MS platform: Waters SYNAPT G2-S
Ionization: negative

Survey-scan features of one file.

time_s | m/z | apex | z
113 | 254.099 | 5.6e2 | -
113 | 178.086 | 4.5e2 | -
113 | 547.238 | 3.9e2 | -
113 | 213.075 | 3.9e2 | -
113 | 184.875 | 3.9e2 | -
113 | 220.021 | 3.5e2 | -
113 | 314.904 | 3.0e2 | -
113 | 366.926 | 2.5e2 | -
113 | 317.946 | 2.3e2 | -
113 | 330.911 | 2.0e2 | -
116 | 190.049 | 2.6e3 | 1
116 | 285.103 | 1.5e3 | -
116 | 378.913 | 1.3e3 | -
116 | 186.928 | 6.8e2 | -
116 | 212.053 | 5.4e2 | -
116 | 430.832 | 4.9e2 | -
116 | 255.048 | 4.6e2 | -
116 | 102.957 | 3.8e2 | -
116 | 602.815 | 3.8e2 | -
116 | 524.878 | 3.3e2 | -
116 | 228.891 | 3.1e2 | -
116 | 218.981 | 2.9e2 | -
116 | 251.103 | 2.9e2 | -
116 | 456.891 | 2.8e2 | -
120 | 190.072 | 3.2e3 | -
120 | 180.972 | 2.1e3 | -
120 | 194.904 | 1.7e3 | -
120 | 384.930 | 1.6e3 | -
120 | 310.927 | 1.3e3 | -
120 | 221.003 | 1.1e3 | -
120 | 166.909 | 1.1e3 | -
120 | 257.075 | 1.0e3 | -
120 | 520.900 | 8.6e2 | -
120 | 184.108 | 6.8e2 | -
120 | 288.987 | 6.5e2 | -
120 | 298.939 | 5.9e2 | -
120 | 588.885 | 5.8e2 | -
120 | 450.875 | 5.4e2 | -
120 | 382.889 | 5.2e2 | -
120 | 518.860 | 5.1e2 | -
